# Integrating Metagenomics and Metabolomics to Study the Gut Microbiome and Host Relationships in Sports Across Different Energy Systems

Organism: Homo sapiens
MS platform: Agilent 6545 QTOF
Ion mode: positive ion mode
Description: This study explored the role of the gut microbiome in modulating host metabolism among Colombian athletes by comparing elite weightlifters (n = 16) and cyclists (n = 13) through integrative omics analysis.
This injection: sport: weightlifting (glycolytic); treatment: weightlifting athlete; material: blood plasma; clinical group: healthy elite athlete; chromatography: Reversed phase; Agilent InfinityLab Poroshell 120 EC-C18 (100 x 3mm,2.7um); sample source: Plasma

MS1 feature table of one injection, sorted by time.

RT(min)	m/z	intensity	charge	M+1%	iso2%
0.21	96.937	1.3e3	-	-	-
0.53	230.890	4.3e3	-	-	-
0.54	56.965	8.3e3	-	-	-
0.54	110.071	6.7e3	-	-	-
0.54	70.980	6.6e3	-	-	-
0.56	959.967	4.6e3	-	-	-
0.58	219.083	8.7e3	-	-	-
0.58	177.061	4.2e3	-	-	-
0.59	207.014	8.3e3	-	-	-
0.61	390.991	6.6e3	-	-	-
0.61	164.930	3.5e3	-	-	-
0.61	175.119	3.2e3	-	-	-
0.63	146.118	7.7e3	-	-	-
0.63	279.057	6.2e3	-	-	-
0.63	369.009	6.0e3	-	-	-
0.63	269.048	3.5e3	-	-	-
0.63	389.972	3.4e3	-	-	-
0.64	85.029	5.9e3	-	-	-
0.64	145.049	5.6e3	-	-	-
0.64	682.064	5.6e3	-	-	-
0.64	959.197	5.0e3	-	-	-
0.64	141.041	3.7e3	-	-	-
0.64	258.110	3.6e3	-	-	-
0.64	485.360	2.9e3	-	-	-
0.64	367.992	2.9e3	-	-	-
0.64	996.135	2.0e3	-	-	-
0.64	271.091	1.8e3	-	-	-
0.64	152.009	1.5e3	-	-	-
0.64	170.118	1.3e3	-	-	-
0.66	116.071	6.1e3	1	13	-
0.66	123.044	5.7e3	-	-	-
0.66	119.049	5.0e3	-	-	-
0.66	990.127	4.6e3	-	-	-
0.66	130.050	4.1e3	-	-	-
0.66	324.001	3.7e3	-	-	-
0.66	142.050	2.5e3	-	-	-
0.66	698.036	2.4e3	-	-	-
0.66	937.207	2.3e3	-	-	-
0.66	101.059	2.2e3	-	-	-
0.66	115.070	1.9e3	-	-	-
0.66	203.103	1.7e3	-	-	-
0.66	77.039	1.6e3	-	-	-
0.66	950.176	1.5e3	-	-	-
0.66	339.039	1.5e3	-	-	-
0.66	147.044	1.3e3	-	-	-
0.66	248.126	1.2e3	-	-	-
0.68	676.053	7.4e3	1	26	-
0.68	968.144	7.3e3	1	34	-
0.68	188.079	6.6e3	-	-	-
0.68	294.134	6.6e3	1	19	-
0.68	104.071	6.5e3	1	11	-
0.68	133.081	4.3e3	-	-	-
0.68	915.227	3.8e3	1	40	-
0.68	133.091	3.6e3	-	-	-
0.68	923.220	3.0e3	1	24	-
0.68	607.161	2.6e3	1	41	-
0.68	143.082	2.4e3	-	-	-
0.68	264.989	2.0e3	-	-	-
0.68	383.967	1.7e3	-	-	-
0.68	56.058	1.6e3	-	-	-
0.68	1005.084	1.5e3	1	68	-
0.68	115.079	1.4e3	-	-	-
0.68	339.975	1.4e3	-	-	-
0.68	70.066	1.4e3	-	-	-
0.68	899.252	1.4e3	-	-	-
0.68	100.039	1.2e3	-	-	-
0.69	134.045	7.4e3	-	-	-
0.69	901.238	7.0e3	1	35	-
0.69	88.040	6.8e3	-	-	-
0.69	928.194	3.6e3	-	-	-
0.69	609.149	3.5e3	-	-	-
0.69	129.066	3.2e3	-	-	-
0.69	349.018	3.1e3	-	-	-
0.69	146.045	2.5e3	-	-	-
0.69	636.104	2.2e3	-	-	-
0.69	289.061	1.8e3	-	-	-
0.69	658.082	1.2e3	-	-	-
0.71	86.078	4.1e3	-	-	-
0.71	86.070	3.7e3	-	-	-
0.71	86.086	2.1e3	-	-	-
0.71	133.101	2.0e3	-	-	-
0.71	158.045	1.5e3	-	-	-
0.71	289.062	1.4e3	-	-	-
0.71	258.030	1.2e3	-	-	-
0.73	247.122	6.8e3	-	-	-
0.73	983.102	4.1e3	1	70	-
0.73	189.087	3.4e3	-	-	-
0.73	872.185	2.2e3	1	39	-
0.73	231.056	1.9e3	-	-	-
0.73	287.055	1.8e3	-	-	-
0.73	342.015	1.4e3	-	-	-
0.73	136.932	1.4e3	-	-	-
0.74	98.984	8.2e3	-	-	-
0.74	639.105	8.1e3	1	29	24
0.74	235.093	7.5e3	1	12	-
0.74	662.059	1.8e3	1	40	-
0.74	271.050	1.7e3	-	-	-
0.74	113.107	1.3e3	-	-	-
0.76	115.979	2.1e3	-	-	-
0.76	351.014	1.3e3	-	-	-
